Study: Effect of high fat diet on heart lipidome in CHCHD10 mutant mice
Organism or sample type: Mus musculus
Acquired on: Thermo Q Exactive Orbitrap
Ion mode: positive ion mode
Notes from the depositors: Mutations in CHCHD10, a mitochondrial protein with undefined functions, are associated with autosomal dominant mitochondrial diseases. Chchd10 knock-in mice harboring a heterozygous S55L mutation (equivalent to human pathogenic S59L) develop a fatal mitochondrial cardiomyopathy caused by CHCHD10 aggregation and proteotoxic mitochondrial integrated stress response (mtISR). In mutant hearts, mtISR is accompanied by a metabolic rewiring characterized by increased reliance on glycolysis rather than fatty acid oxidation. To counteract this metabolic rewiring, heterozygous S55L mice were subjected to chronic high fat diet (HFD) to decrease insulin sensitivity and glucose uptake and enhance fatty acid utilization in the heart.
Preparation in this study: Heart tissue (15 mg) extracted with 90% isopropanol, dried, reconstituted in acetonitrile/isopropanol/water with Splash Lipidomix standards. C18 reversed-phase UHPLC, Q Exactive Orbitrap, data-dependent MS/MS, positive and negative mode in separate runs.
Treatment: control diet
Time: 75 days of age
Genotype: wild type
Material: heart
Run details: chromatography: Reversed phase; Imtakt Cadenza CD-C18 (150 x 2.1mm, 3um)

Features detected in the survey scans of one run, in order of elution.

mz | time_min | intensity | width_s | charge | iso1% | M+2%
920.5379 | 14.23 | 2.8e6 | 15 | 1 | 58 | -
832.6556 | 14.23 | 1.6e6 | 10 | - | - | -
871.5252 | 14.23 | 1.4e6 | 16 | - | - | -
985.6739 | 14.23 | 1.1e6 | 14 | 1 | 77 | -
826.5915 | 14.23 | 9.9e5 | 15 | - | - | -
939.5313 | 14.23 | 8.8e5 | 7 | - | - | -
842.0589 | 14.25 | 2.2e6 | 12 | - | - | -
434.7604 | 14.25 | 9.3e5 | 6 | - | - | -
889.6203 | 14.25 | 9.2e5 | 19 | - | - | -
874.6042 | 14.27 | 1.0e6 | 22 | - | - | -
884.0333 | 14.27 | 8.1e5 | 9 | - | - | -
915.5256 | 14.27 | 8.0e5 | 14 | - | - | -
954.5054 | 14.27 | 6.3e5 | 10 | - | - | -
856.5096 | 14.29 | 1.2e6 | 17 | - | - | -
788.5569 | 14.29 | 7.7e5 | 8 | - | - | -
736.4902 | 14.31 | 1.8e6 | 12 | 1 | 54 | -
827.5992 | 14.31 | 4.6e5 | 19 | - | - | -
774.5663 | 14.31 | 4.2e5 | 9 | - | - | -
809.5880 | 14.33 | 9.8e5 | 14 | 1 | 36 | -
719.5663 | 14.33 | 3.6e5 | 6 | - | - | -
903.4942 | 14.35 | 1.5e6 | 10 | 1 | 56 | -
887.5090 | 14.35 | 3.3e5 | 9 | - | - | -
897.4853 | 14.37 | 1.5e6 | 10 | 1 | 45 | 25
758.4709 | 14.37 | 3.3e5 | 7 | - | - | -
919.4668 | 14.37 | 3.1e5 | 8 | - | - | -
802.5342 | 14.39 | 3.6e6 | 14 | 1 | 56 | -
795.5144 | 14.39 | 3.7e5 | 8 | - | - | -
824.5797 | 14.39 | 3.2e5 | 16 | - | - | -
965.4649 | 14.39 | 2.5e5 | 7 | - | - | -
818.5080 | 14.41 | 1.1e6 | 14 | 1 | 51 | 23
817.4954 | 14.41 | 4.6e5 | 10 | - | - | -
738.5060 | 14.41 | 3.9e5 | 12 | - | - | -
822.5637 | 14.41 | 2.8e5 | 8 | - | - | -
623.5018 | 14.43 | 7.0e5 | 12 | 1 | 50 | -
652.5120 | 14.45 | 2.8e5 | 15 | - | - | -
815.5302 | 14.45 | 2.7e5 | 7 | - | - | -
675.5424 | 14.45 | 2.7e5 | 14 | - | - | -
929.5102 | 14.47 | 1.9e6 | 15 | - | - | -
624.4823 | 14.47 | 1.1e6 | 21 | 1 | 35 | -
802.5929 | 14.47 | 6.3e5 | 13 | 1 | 45 | -
945.4841 | 14.47 | 3.5e5 | 18 | - | - | -
737.5779 | 14.47 | 2.5e5 | 7 | - | - | -
930.6042 | 14.48 | 6.9e5 | 13 | 1 | 70 | -
727.5732 | 14.48 | 4.1e5 | 12 | 1 | 44 | -
850.5917 | 14.48 | 3.9e5 | 14 | 1 | 57 | -
339.2885 | 14.48 | 3.8e5 | 14 | 1 | 36 | -
991.4810 | 14.48 | 3.7e5 | 6 | 1 | 51 | -
742.5376 | 14.48 | 3.1e5 | 10 | - | - | -
850.4751 | 14.48 | 3.0e5 | 9 | - | - | -
728.5214 | 14.48 | 2.7e5 | 8 | - | - | -
923.4995 | 14.50 | 2.2e6 | 13 | 1 | 51 | 18
770.5104 | 14.50 | 8.6e5 | 10 | 1 | 56 | 20
906.5982 | 14.52 | 2.0e6 | 10 | 1 | 53 | 19
800.4609 | 14.52 | 1.2e6 | 10 | 1 | 40 | 17
840.5744 | 14.52 | 5.2e5 | 12 | 1 | 81 | -
820.5821 | 14.52 | 3.3e5 | 10 | - | - | -
941.4663 | 14.52 | 3.2e5 | 15 | 1 | 67 | 57
739.3736 | 14.52 | 3.1e5 | 12 | - | - | -
848.5790 | 14.52 | 3.1e5 | 10 | 1 | 46 | -
621.4858 | 14.52 | 3.0e5 | 9 | 1 | 41 | -
784.4863 | 14.54 | 4.5e6 | 12 | 1 | 52 | 15
826.5341 | 14.54 | 2.6e6 | 13 | 1 | 47 | -
930.5142 | 14.54 | 1.1e6 | 15 | 1 | 38 | -
348.0695 | 14.54 | 3.0e5 | 32 | - | - | -
338.3409 | 14.54 | 3.0e5 | 22 | - | - | -
842.5065 | 14.56 | 6.2e5 | 13 | 1 | 61 | -
928.5877 | 14.56 | 4.3e5 | 16 | 1 | 53 | -
836.6048 | 14.56 | 2.7e5 | 13 | - | - | -
752.5185 | 14.58 | 2.1e6 | 12 | 1 | 48 | -
806.4698 | 14.58 | 7.9e5 | 12 | 1 | 48 | 15
768.4928 | 14.58 | 5.2e5 | 12 | 1 | 43 | -
1014.4882 | 14.58 | 2.8e5 | 18 | - | - | -
911.5102 | 14.60 | 3.1e5 | 12 | 1 | 63 | -
918.5380 | 14.62 | 2.5e5 | 9 | - | - | -
834.6005 | 14.64 | 1.5e6 | 13 | 1 | 58 | -
429.3719 | 14.68 | 5.1e6 | 13 | 1 | 37 | 6
838.5352 | 14.68 | 3.6e5 | 15 | 1 | 52 | -
650.4975 | 14.68 | 2.6e5 | 21 | - | - | -
831.5062 | 14.72 | 3.0e5 | 7 | - | - | -
689.5578 | 14.72 | 2.6e5 | 14 | - | - | -
784.5124 | 14.74 | 4.0e6 | 14 | 1 | 47 | 13
814.5335 | 14.74 | 2.2e6 | 15 | 1 | 48 | 23
879.4936 | 14.74 | 6.5e5 | 12 | 1 | 54 | -
873.4825 | 14.74 | 4.1e5 | 9 | 1 | 61 | -
679.4474 | 14.74 | 2.7e5 | 9 | - | - | -
857.5160 | 14.76 | 2.6e6 | 13 | 1 | 52 | -
835.5304 | 14.76 | 2.3e6 | 14 | 1 | 55 | -
575.5024 | 14.78 | 4.3e6 | 13 | 1 | 43 | 10
705.5241 | 14.78 | 7.2e5 | 16 | - | - | -
677.5561 | 14.78 | 2.6e5 | 14 | - | - | -
788.5575 | 14.80 | 3.3e6 | 14 | 1 | 56 | -
932.7384 | 14.80 | 4.0e5 | 9 | 1 | 69 | -
738.6460 | 14.80 | 3.1e5 | 12 | - | - | -
778.5346 | 14.82 | 4.7e6 | 23 | 1 | 45 | -
686.1804 | 14.82 | 8.8e5 | 15 | 1 | 57 | 54
863.5101 | 14.82 | 4.6e5 | 15 | 1 | 68 | -
964.5236 | 14.82 | 3.5e5 | 10 | - | - | -
613.2707 | 14.82 | 2.8e5 | 10 | - | - | -
482.4045 | 14.82 | 2.5e5 | 12 | - | - | -
818.0561 | 14.84 | 5.5e5 | 9 | - | - | -
890.5212 | 14.84 | 5.5e5 | 13 | - | - | -
894.5403 | 14.84 | 5.4e5 | 14 | - | - | -
886.5069 | 14.84 | 5.2e5 | 13 | - | - | -
1015.4840 | 14.84 | 4.6e5 | 12 | - | - | -
651.5334 | 14.84 | 3.1e5 | 13 | - | - | -
811.5853 | 14.84 | 2.9e5 | 10 | - | - | -
422.7616 | 14.84 | 2.7e5 | 12 | - | - | -
810.5262 | 14.86 | 5.3e6 | 10 | 1 | 47 | -
371.3152 | 14.86 | 3.5e6 | 665 | - | - | -
864.6183 | 14.86 | 1.1e6 | 14 | 1 | 49 | -
847.5302 | 14.86 | 6.5e5 | 13 | - | - | -
888.5100 | 14.86 | 3.8e5 | 13 | - | - | -
825.5378 | 14.86 | 3.4e5 | 5 | 2 | 134 | -
896.5356 | 14.87 | 1.5e6 | 12 | 1 | 52 | -
832.5111 | 14.87 | 1.2e6 | 13 | 1 | 59 | -
854.4868 | 14.87 | 3.2e5 | 10 | - | - | -
926.5257 | 14.87 | 2.7e5 | 13 | - | - | -
958.5030 | 14.87 | 2.6e5 | 9 | - | - | -
883.5293 | 14.89 | 3.4e6 | 13 | 1 | 58 | -
913.5265 | 14.89 | 3.2e6 | 14 | 1 | 52 | 23
829.0529 | 14.89 | 1.1e6 | 9 | 1 | 31 | -
817.5583 | 14.89 | 6.3e5 | 13 | - | - | -
905.5070 | 14.89 | 4.6e5 | 14 | 1 | 91 | -
617.5134 | 14.89 | 4.4e5 | 16 | - | - | -
962.6763 | 14.89 | 4.3e5 | 13 | - | - | -
948.5028 | 14.89 | 3.9e5 | 13 | - | - | -
891.5279 | 14.89 | 2.8e5 | 12 | - | - | -
878.5720 | 14.91 | 6.6e6 | 14 | 1 | 51 | -
845.5267 | 14.91 | 4.8e6 | 14 | 1 | 42 | -
549.4871 | 14.91 | 5.0e5 | 22 | 1 | 54 | -
899.5039 | 14.91 | 4.6e5 | 21 | 1 | 68 | -
809.6817 | 14.91 | 4.0e5 | 15 | - | - | -
961.6729 | 14.91 | 4.0e5 | 9 | - | - | -
965.5410 | 14.91 | 3.7e5 | 13 | - | - | -
734.5705 | 14.91 | 2.8e5 | 13 | - | - | -
1015.6362 | 14.91 | 2.8e5 | 9 | - | - | -
861.5456 | 14.93 | 3.1e6 | 14 | 1 | 45 | 18
887.5104 | 14.93 | 3.6e5 | 32 | - | - | -
846.5999 | 14.97 | 7.0e5 | 13 | - | - | -
712.4906 | 14.97 | 3.5e5 | 12 | 1 | 69 | -
840.5472 | 14.99 | 1.1e6 | 15 | 1 | 59 | 30
802.5903 | 14.99 | 5.9e5 | 13 | - | - | -
657.5047 | 14.99 | 2.5e5 | 5 | - | - | -
764.5577 | 15.01 | 6.3e6 | 13 | 1 | 53 | 16
854.5642 | 15.01 | 3.1e6 | 14 | 1 | 49 | -
599.5022 | 15.01 | 1.3e6 | 14 | 1 | 44 | -
870.5380 | 15.01 | 8.7e5 | 13 | 1 | 46 | -
618.5161 | 15.01 | 2.6e5 | 6 | - | - | -
802.5348 | 15.03 | 2.9e6 | 20 | 1 | 50 | -
647.5025 | 15.03 | 1.3e6 | 13 | 1 | 60 | -
794.5082 | 15.03 | 1.1e6 | 26 | - | - | -
388.3413 | 15.03 | 6.6e5 | 98 | - | - | -
771.5164 | 15.03 | 5.6e5 | 15 | 1 | 55 | -
872.4750 | 15.03 | 3.3e5 | 13 | - | - | -
826.4760 | 15.05 | 6.4e6 | 10 | 1 | 51 | 16
889.6415 | 15.05 | 4.6e5 | 13 | 1 | 56 | -
894.4533 | 15.05 | 3.7e5 | 16 | - | - | -
844.4385 | 15.05 | 3.5e5 | 16 | - | - | -
803.5985 | 15.05 | 2.6e5 | 13 | - | - | -
465.4498 | 15.07 | 9.4e5 | 10 | 1 | 17 | -
504.4378 | 15.07 | 7.0e5 | 12 | - | - | -
848.4574 | 15.07 | 4.8e5 | 14 | 1 | 54 | -
767.5382 | 15.07 | 2.7e5 | 13 | - | - | -
792.5160 | 15.09 | 3.1e6 | 14 | 1 | 45 | -
832.4829 | 15.09 | 2.7e6 | 15 | 1 | 58 | 14
464.4455 | 15.09 | 1.9e6 | 12 | - | - | -
721.5844 | 15.09 | 1.7e6 | 13 | 1 | 50 | 11
626.2140 | 15.09 | 1.1e6 | 15 | 1 | 55 | 41
692.5209 | 15.09 | 9.2e5 | 13 | 1 | 52 | -
482.4560 | 15.09 | 9.1e5 | 10 | 1 | 42 | 14
743.5657 | 15.09 | 3.4e5 | 9 | - | - | -
520.4123 | 15.09 | 2.9e5 | 9 | 1 | 53 | -
900.4697 | 15.09 | 2.5e5 | 14 | 1 | 72 | -
760.5138 | 15.11 | 6.3e5 | 9 | 1 | 50 | -
819.5117 | 15.11 | 4.7e5 | 16 | - | - | -
505.4416 | 15.11 | 4.3e5 | 12 | - | - | -
711.5398 | 15.15 | 3.9e6 | 11 | 1 | 40 | 11
826.5937 | 15.15 | 1.0e6 | 21 | 1 | 58 | -
366.3723 | 15.15 | 8.9e5 | 9 | 1 | 25 | -
814.4976 | 15.15 | 7.4e5 | 14 | 1 | 52 | 14
727.5137 | 15.15 | 6.1e5 | 12 | 1 | 55 | -
688.4898 | 15.15 | 4.2e5 | 16 | - | - | -
917.4609 | 15.15 | 4.1e5 | 18 | 1 | 55 | -
607.4922 | 15.15 | 3.8e5 | 22 | 1 | 37 | -
689.4953 | 15.15 | 3.5e5 | 11 | 1 | 39 | -
796.5155 | 15.15 | 2.9e5 | 8 | 1 | 49 | -
857.5158 | 15.15 | 2.6e5 | 11 | - | - | -
622.4768 | 15.15 | 2.5e5 | 28 | - | - | -
790.5720 | 15.17 | 3.9e6 | 18 | 1 | 51 | -
822.5981 | 15.17 | 5.3e5 | 15 | 1 | 44 | -
812.5535 | 15.17 | 3.1e5 | 9 | 1 | 50 | -
638.4980 | 15.19 | 3.2e6 | 21 | 1 | 44 | 11
666.5305 | 15.19 | 8.4e5 | 20 | 1 | 50 | -
643.4534 | 15.21 | 1.0e6 | 18 | 1 | 35 | -
659.4270 | 15.21 | 6.2e5 | 14 | 1 | 34 | -
776.4614 | 15.21 | 4.9e5 | 13 | 1 | 43 | -
469.3279 | 15.21 | 2.5e5 | 9 | - | - | -
760.4862 | 15.22 | 2.4e6 | 12 | 1 | 44 | -
621.4709 | 15.22 | 4.9e5 | 19 | - | - | -
848.5745 | 15.22 | 4.9e5 | 9 | 1 | 59 | -
1087.6832 | 15.22 | 3.3e5 | 13 | 1 | 93 | -
824.5770 | 15.24 | 7.0e5 | 15 | 1 | 54 | -
810.6005 | 15.26 | 1.3e6 | 13 | 1 | 57 | 17
850.5923 | 15.26 | 1.1e6 | 18 | 1 | 46 | 19
447.3460 | 15.26 | 7.3e5 | 16 | 1 | 32 | -
665.5158 | 15.26 | 3.6e5 | 35 | - | - | -
862.5078 | 15.26 | 2.5e5 | 15 | - | - | -
492.4040 | 15.26 | 2.5e5 | 11 | 1 | 18 | -
888.7113 | 15.26 | 2.5e5 | 11 | 1 | 55 | -
738.5414 | 15.28 | 1.3e6 | 12 | 1 | 43 | 13
782.4706 | 15.28 | 8.0e5 | 15 | - | - | -
808.5089 | 15.28 | 2.5e5 | 20 | - | - | -
836.5548 | 15.30 | 7.8e5 | 13 | 1 | 63 | 26
905.5041 | 15.30 | 4.2e5 | 16 | 1 | 51 | -
959.5145 | 15.30 | 3.1e5 | 9 | - | - | -
805.0507 | 15.30 | 2.5e5 | 11 | - | - | -
820.5231 | 15.32 | 4.9e6 | 14 | 1 | 48 | 39
889.5270 | 15.32 | 1.8e6 | 14 | 1 | 47 | 15
786.5271 | 15.32 | 9.3e5 | 14 | 1 | 49 | -
872.5364 | 15.32 | 7.6e5 | 15 | - | - | -
907.5291 | 15.32 | 7.3e5 | 21 | - | - | -
764.5129 | 15.32 | 3.8e5 | 7 | - | - | -
991.6348 | 15.32 | 2.8e5 | 13 | 1 | 62 | -
868.5277 | 15.34 | 1.4e6 | 14 | 1 | 42 | -
718.5374 | 15.34 | 1.3e6 | 23 | - | - | -
846.5961 | 15.34 | 7.3e5 | 12 | - | - | -
840.6210 | 15.34 | 6.9e5 | 13 | 1 | 60 | 17
862.5537 | 15.34 | 5.4e5 | 18 | 1 | 45 | -
783.4738 | 15.34 | 4.1e5 | 14 | - | - | -
875.6340 | 15.34 | 4.1e5 | 13 | 1 | 48 | -
937.6754 | 15.34 | 3.7e5 | 14 | 1 | 60 | -
924.5043 | 15.34 | 2.7e5 | 12 | - | - | -
828.6035 | 15.34 | 2.5e5 | 23 | - | - | -
874.5389 | 15.36 | 1.5e6 | 13 | 1 | 52 | -
569.5405 | 15.36 | 1.0e6 | 12 | - | - | -
844.5817 | 15.36 | 6.8e5 | 28 | 1 | 62 | -
851.5522 | 15.36 | 5.2e5 | 13 | - | - | -
633.5082 | 15.36 | 4.9e5 | 22 | 1 | 58 | -
803.6024 | 15.36 | 2.8e5 | 13 | - | - | -
664.5132 | 15.38 | 8.2e5 | 26 | - | - | -
866.5214 | 15.38 | 2.5e5 | 14 | - | - | -
762.5061 | 15.40 | 2.9e6 | 13 | 1 | 50 | -
861.5476 | 15.40 | 5.9e5 | 14 | - | - | -
776.5593 | 15.40 | 2.5e5 | 15 | - | - | -
838.5345 | 15.42 | 8.4e5 | 12 | 1 | 58 | -
884.5343 | 15.42 | 4.2e5 | 14 | - | - | -
590.4828 | 15.42 | 3.1e5 | 21 | - | - | -
760.5870 | 15.42 | 2.6e5 | 22 | - | - | -
854.5647 | 15.44 | 2.6e6 | 18 | - | - | -
760.5609 | 15.44 | 4.5e5 | 14 | - | - | -
791.4800 | 15.46 | 1.3e6 | 12 | 1 | 44 | 13
724.6302 | 15.46 | 3.9e5 | 12 | - | - | -
747.5164 | 15.48 | 3.9e6 | 12 | 1 | 43 | 12
785.4680 | 15.48 | 1.1e6 | 12 | 1 | 44 | 17
715.5744 | 15.48 | 9.4e5 | 14 | 1 | 41 | 14
793.5808 | 15.50 | 2.6e5 | 12 | - | - | -
853.4498 | 15.50 | 2.5e5 | 9 | 1 | 39 | -
904.5863 | 15.52 | 1.6e6 | 14 | 1 | 57 | 17
887.5613 | 15.52 | 7.5e5 | 14 | - | - | -
569.3631 | 15.52 | 7.4e5 | 20 | 1 | 35 | -
757.5259 | 15.52 | 7.4e5 | 13 | 1 | 41 | -
909.5450 | 15.52 | 6.9e5 | 12 | 1 | 62 | 24
742.4780 | 15.52 | 5.8e5 | 13 | 1 | 45 | -
1046.6589 | 15.52 | 4.2e5 | 14 | 1 | 84 | -
1189.6856 | 15.52 | 2.8e5 | 16 | 1 | 65 | 25
615.4976 | 15.52 | 2.7e5 | 13 | - | - | -
741.5510 | 15.54 | 4.1e6 | 13 | 1 | 45 | 12
720.4965 | 15.54 | 2.6e6 | 12 | 1 | 46 | 12
553.3891 | 15.54 | 2.2e6 | 21 | 1 | 39 | -
576.4663 | 15.54 | 1.6e6 | 20 | 1 | 33 | 9
632.5276 | 15.54 | 1.2e6 | 22 | 1 | 35 | -
1197.7458 | 15.54 | 1.1e6 | 12 | 1 | 34 | 8
627.5343 | 15.54 | 1.0e6 | 13 | 1 | 43 | 9
1167.7033 | 15.54 | 9.1e5 | 13 | 1 | 71 | 37
575.4449 | 15.54 | 5.8e5 | 18 | 1 | 23 | -
604.4970 | 15.54 | 3.0e5 | 22 | - | - | -
1024.6756 | 15.54 | 2.5e5 | 14 | 1 | 62 | -
655.4906 | 15.56 | 2.7e5 | 28 | 1 | 36 | -
613.5187 | 15.58 | 1.4e6 | 12 | 1 | 49 | 11
585.3585 | 15.58 | 3.9e5 | 15 | 1 | 36 | -
888.5651 | 15.58 | 2.7e5 | 15 | - | - | -
895.5297 | 15.60 | 1.1e6 | 12 | 1 | 59 | 21
750.5056 | 15.60 | 1.0e6 | 13 | 1 | 46 | -
873.5465 | 15.60 | 7.8e5 | 14 | - | - | -
618.5120 | 15.60 | 7.5e5 | 25 | 1 | 45 | -
569.3844 | 15.60 | 5.8e5 | 15 | 1 | 29 | -
773.5318 | 15.60 | 4.4e5 | 16 | 1 | 49 | -
917.5105 | 15.60 | 2.5e5 | 9 | - | - | -
601.5185 | 15.61 | 1.8e6 | 26 | 1 | 43 | -
890.5740 | 15.61 | 1.7e6 | 13 | 1 | 49 | 16
728.6039 | 15.61 | 7.3e5 | 13 | 1 | 48 | 14
592.4604 | 15.61 | 5.0e5 | 19 | 1 | 39 | -
589.4607 | 15.61 | 3.4e5 | 20 | 1 | 32 | -
816.5885 | 15.63 | 5.8e6 | 13 | 1 | 52 | 13
814.5367 | 15.63 | 5.4e6 | 12 | 1 | 49 | 25
788.5579 | 15.63 | 5.0e6 | 14 | 1 | 54 | -
822.5994 | 15.63 | 2.3e6 | 14 | 1 | 53 | 15
564.4288 | 15.63 | 1.1e6 | 19 | 1 | 37 | -
795.5150 | 15.63 | 1.1e6 | 21 | 1 | 46 | -
836.5159 | 15.63 | 9.8e5 | 11 | 1 | 50 | -
934.0097 | 15.63 | 5.5e5 | 15 | 1 | 21 | -
838.5714 | 15.63 | 3.8e5 | 11 | 1 | 70 | -
890.6521 | 15.63 | 3.6e5 | 11 | 1 | 58 | -
1181.7509 | 15.65 | 5.6e6 | 13 | 1 | 65 | 26
548.5399 | 15.65 | 3.0e5 | 14 | 1 | 55 | -
777.6108 | 15.67 | 5.8e5 | 11 | 1 | 51 | -
1163.7404 | 15.67 | 4.5e5 | 13 | 1 | 78 | -
710.5927 | 15.67 | 4.1e5 | 14 | 1 | 45 | -
852.4942 | 15.67 | 4.1e5 | 11 | 1 | 42 | 29
714.5063 | 15.69 | 3.3e6 | 12 | 1 | 44 | 12
736.4876 | 15.69 | 6.5e5 | 12 | 1 | 56 | -
657.2341 | 15.69 | 6.5e5 | 18 | 1 | 45 | -
786.5025 | 15.71 | 5.6e6 | 12 | 1 | 48 | -
740.5582 | 15.71 | 2.1e6 | 12 | - | - | -
802.4775 | 15.71 | 1.7e6 | 9 | 1 | 47 | 15
810.5322 | 15.71 | 1.0e6 | 16 | 1 | 48 | -
826.5946 | 15.71 | 7.1e5 | 13 | 1 | 50 | -
623.5024 | 15.71 | 4.0e5 | 12 | 1 | 43 | -
719.5411 | 15.71 | 2.7e5 | 7 | - | - | -
777.5351 | 15.73 | 5.5e6 | 13 | - | - | -
778.5369 | 15.73 | 5.3e6 | 14 | 1 | 41 | -
880.5813 | 15.73 | 1.2e6 | 9 | 1 | 51 | -
799.5169 | 15.73 | 1.1e6 | 13 | 1 | 56 | -
793.5077 | 15.73 | 8.8e5 | 11 | - | - | -
933.5070 | 15.73 | 3.9e5 | 13 | - | - | -
815.4901 | 15.73 | 2.7e5 | 6 | - | - | -
916.5895 | 15.73 | 2.6e5 | 8 | - | - | -
752.5158 | 15.73 | 2.5e5 | 16 | - | - | -
754.5498 | 15.75 | 1.8e6 | 14 | - | - | -
794.5119 | 15.75 | 1.2e6 | 11 | - | - | -
798.5030 | 15.75 | 6.1e5 | 11 | - | - | -
768.4915 | 15.75 | 4.7e5 | 8 | - | - | -
809.4888 | 15.75 | 4.4e5 | 11 | - | - | -
746.5119 | 15.77 | 2.1e6 | 13 | - | - | -
797.5283 | 15.77 | 6.4e5 | 8 | - | - | -
792.5787 | 15.77 | 6.3e5 | 8 | 1 | 55 | -
890.6329 | 15.77 | 4.7e5 | 6 | 1 | 62 | -
896.5585 | 15.77 | 3.6e5 | 6 | - | - | -
714.5413 | 15.77 | 3.0e5 | 9 | 1 | 53 | -
750.5627 | 15.77 | 2.9e5 | 6 | - | - | -
801.5815 | 15.77 | 2.8e5 | 6 | - | - | -
939.5424 | 15.79 | 1.5e6 | 5 | - | - | -
832.5179 | 15.79 | 1.1e6 | 6 | - | - | -
775.5452 | 15.79 | 5.8e5 | 8 | - | - | -
922.5498 | 15.79 | 4.9e5 | 6 | - | - | -
800.5784 | 15.79 | 3.1e5 | 7 | - | - | -
916.5379 | 15.79 | 2.8e5 | 7 | - | - | -
776.5579 | 15.81 | 5.8e6 | 9 | 1 | 42 | -
870.5377 | 15.81 | 4.4e6 | 8 | 1 | 44 | 18
776.5217 | 15.83 | 4.1e6 | 14 | - | - | -
730.5357 | 15.83 | 2.8e6 | 12 | 1 | 48 | -
913.5243 | 15.83 | 2.3e6 | 5 | - | - | -
766.5722 | 15.83 | 2.0e6 | 6 | 1 | 55 | -
832.5009 | 15.83 | 1.6e6 | 7 | - | - | -
745.5859 | 15.83 | 1.4e6 | 7 | 1 | 39 | -
790.5371 | 15.85 | 4.2e6 | 9 | 1 | 53 | -
829.0552 | 15.85 | 2.4e6 | 3 | - | - | -
896.5331 | 15.85 | 1.4e6 | 5 | - | - | -
961.6714 | 15.85 | 8.9e5 | 5 | - | - | -
836.5970 | 15.87 | 1.6e6 | 8 | - | - | -
837.5450 | 15.87 | 1.2e6 | 7 | - | - | -
462.1462 | 15.87 | 1.1e6 | 13 | - | - | -
818.0558 | 15.89 | 2.2e6 | 3 | - | - | -
445.1199 | 15.91 | 8.1e5 | 10 | - | - | -
790.5712 | 15.98 | 2.9e6 | 8 | - | - | -
743.5648 | 16.00 | 2.7e6 | 8 | - | - | -
806.4229 | 16.02 | 6.0e6 | 8 | - | - | -
742.5625 | 16.06 | 5.5e6 | 10 | - | - | -
846.5309 | 16.06 | 1.8e6 | 17 | - | - | -
601.5206 | 16.06 | 7.0e5 | 14 | - | - | -
569.5405 | 16.08 | 2.1e6 | 8 | - | - | -
761.5958 | 16.10 | 1.8e6 | 11 | - | - | -
764.5569 | 16.12 | 2.2e6 | 13 | 1 | 44 | -
770.5668 | 16.14 | 5.4e6 | 21 | 1 | 41 | -
714.5073 | 16.14 | 1.6e6 | 15 | - | - | -
765.5227 | 16.17 | 2.9e6 | 16 | 1 | 31 | -
908.6148 | 16.17 | 1.6e6 | 7 | - | - | -
933.5445 | 16.19 | 3.5e6 | 9 | 1 | 53 | -
653.5411 | 16.19 | 2.2e6 | 12 | - | - | -
841.5574 | 16.19 | 1.7e6 | 14 | 1 | 39 | -
829.0539 | 16.19 | 9.7e5 | 10 | - | - | -
842.0614 | 16.19 | 8.7e5 | 7 | 2 | 79 | -
887.5614 | 16.19 | 8.0e5 | 10 | - | - | -
882.5955 | 16.21 | 1.5e6 | 6 | - | - | -
627.5349 | 16.21 | 1.1e6 | 18 | - | - | -
864.6201 | 16.21 | 8.9e5 | 14 | - | - | -
762.5004 | 16.21 | 7.9e5 | 10 | - | - | -
850.6077 | 16.21 | 5.8e5 | 8 | - | - | -
870.5365 | 16.23 | 4.2e6 | 9 | 1 | 52 | 26
776.5823 | 16.23 | 1.2e6 | 7 | - | - | -
896.5336 | 16.23 | 8.0e5 | 8 | - | - | -
961.6702 | 16.23 | 7.4e5 | 9 | - | - | -
905.5888 | 16.23 | 6.6e5 | 10 | - | - | -
939.5407 | 16.23 | 6.3e5 | 5 | - | - | -
778.5741 | 16.25 | 5.5e6 | 14 | 1 | 54 | -
794.5082 | 16.25 | 3.2e6 | 8 | 1 | 51 | -
814.5364 | 16.25 | 2.3e6 | 21 | 1 | 48 | -
884.6107 | 16.25 | 1.6e6 | 10 | 1 | 43 | -
913.5249 | 16.25 | 1.2e6 | 7 | 1 | 71 | -
744.5515 | 16.25 | 1.0e6 | 15 | - | - | -
